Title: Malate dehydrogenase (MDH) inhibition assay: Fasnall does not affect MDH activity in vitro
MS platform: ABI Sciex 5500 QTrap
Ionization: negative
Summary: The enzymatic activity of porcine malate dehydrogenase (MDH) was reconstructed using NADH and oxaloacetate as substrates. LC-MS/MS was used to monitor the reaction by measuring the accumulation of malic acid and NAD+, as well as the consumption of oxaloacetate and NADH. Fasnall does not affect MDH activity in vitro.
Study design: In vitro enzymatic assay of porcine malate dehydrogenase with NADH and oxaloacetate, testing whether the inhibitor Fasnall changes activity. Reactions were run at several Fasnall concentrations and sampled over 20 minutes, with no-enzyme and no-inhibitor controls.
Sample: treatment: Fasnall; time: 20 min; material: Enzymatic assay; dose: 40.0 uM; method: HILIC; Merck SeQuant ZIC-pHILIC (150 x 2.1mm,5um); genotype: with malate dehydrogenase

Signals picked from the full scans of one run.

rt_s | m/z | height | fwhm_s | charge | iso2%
77 | 93.035 | 2.1e2 | 2 | - | -
81 | 93.035 | 2.1e2 | 8 | - | -
103 | 93.035 | 1.4e2 | 6 | - | -
121 | 93.035 | 2.4e2 | 4 | - | -
132 | 93.035 | 2.1e2 | 3 | - | -
138 | 78.960 | 8.7e1 | 24 | - | -
158 | 93.035 | 4.5e2 | 4 | - | -
159 | 88.052 | 5.0e4 | 4 | - | -
159 | 87.009 | 1.7e2 | 12 | - | -
160 | 78.960 | 8.7e1 | 13 | - | -
160 | 73.030 | 2.2e5 | 6 | - | -
172 | 78.960 | 1.3e2 | 5 | - | -
190 | 87.009 | 7.8e2 | 4 | - | -
201 | 87.009 | 4.3e2 | 7 | - | -
206 | 59.014 | 4.9e5 | 120 | - | -
223 | 87.009 | 3.4e2 | 5 | - | -
226 | 44.998 | 7.5e5 | 120 | - | -
228 | 147.045 | 1.0e3 | 8 | - | -
241 | 78.960 | 1.8e2 | 4 | - | -
247 | 78.960 | 8.7e1 | 12 | - | -
250 | 78.960 | 8.7e1 | 12 | - | -
256 | 78.960 | 1.8e2 | 5 | - | -
256 | 78.960 | 8.7e1 | 12 | - | -
261 | 408.011 | 1.3e2 | 15 | - | -
269 | 78.960 | 8.7e1 | 16 | - | -
278 | 78.960 | 8.7e1 | 16 | - | -
281 | 78.960 | 4.1e2 | 3 | - | -
283 | 408.011 | 1.3e2 | 9 | - | -
296 | 78.960 | 8.7e1 | 8 | - | -
297 | 78.960 | 8.7e1 | 16 | - | -
305 | 78.960 | 3.1e2 | 3 | - | -
308 | 88.040 | 9.1e3 | 102 | - | -
315 | 120.012 | 4.2e4 | 5 | - | -
317 | 78.960 | 2.4e2 | 8 | - | -
336 | 78.960 | 3.8e2 | 6 | - | -
338 | 272.900 | 4.4e2 | 5 | - | -
346 | 79.957 | 1.2e3 | 5 | - | -
355 | 102.056 | 5.8e3 | 10 | - | -
360 | 78.960 | 1.8e3 | 4 | - | -
364 | 78.960 | 8.9e2 | 9 | - | -
365 | 78.960 | 1.8e3 | 9 | - | -
366 | 78.960 | 2.3e3 | 10 | - | -
366 | 408.011 | 4.4e2 | 8 | - | -
366 | 128.035 | 3.1e2 | 5 | - | -
368 | 272.900 | 4.5e5 | 11 | - | -
370 | 78.960 | 1.3e3 | 7 | - | -
371 | 88.040 | 6.4e3 | 5 | - | -
374 | 88.040 | 7.7e3 | 15 | - | -
374 | 79.957 | 1.4e3 | 8 | - | -
375 | 99.009 | 3.8e3 | 18 | - | -
385 | 88.040 | 6.8e3 | 6 | - | -
389 | 88.040 | 5.0e3 | 7 | - | -
396 | 88.040 | 5.4e3 | 6 | - | -
399 | 120.012 | 8.2e5 | 4 | - | -
402 | 88.040 | 6.1e3 | 4 | - | -
402 | 128.035 | 1.3e3 | 17 | - | -
406 | 120.012 | 1.8e6 | 11 | - | -
406 | 102.056 | 6.6e3 | 10 | - | -
406 | 128.035 | 1.3e3 | 17 | - | -
410 | 88.040 | 5.4e3 | 5 | - | -
415 | 73.033 | 1.9e4 | 26 | - | -
418 | 88.040 | 4.7e3 | 6 | - | -
423 | 88.040 | 7.8e3 | 5 | - | -
423 | 99.009 | 4.0e3 | 38 | - | -
426 | 88.040 | 4.5e3 | 9 | - | -
426 | 79.957 | 6.0e2 | 6 | - | -
430 | 120.012 | 4.5e4 | 8 | - | -
441 | 88.040 | 1.6e3 | 3 | - | -
451 | 71.014 | 1.3e6 | 11 | - | -
452 | 115.004 | 3.6e6 | 11 | - | -
452 | 71.014 | 2.9e5 | 11 | - | -
477 | 88.040 | 7.6e3 | 49 | - | -
481 | 87.009 | 2.9e4 | 23 | - | -
490 | 71.014 | 2.9e4 | 19 | - | -
539 | 408.011 | 2.2e2 | 5 | - | -
576 | 408.011 | 8.7e1 | 9 | - | -
581 | 408.011 | 8.7e1 | 9 | - | -
648 | 87.009 | 1.8e3 | 8 | - | -
665 | 173.009 | 2.1e3 | 57 | - | -
678 | 111.009 | 1.1e4 | 93 | - | -
708 | 156.078 | 7.6e1 | 5 | - | -
722 | 156.078 | 9.2e1 | 7 | - | -
776 | 131.083 | 1.7e3 | 24 | - | -
782 | 156.078 | 1.8e2 | 8 | - | -
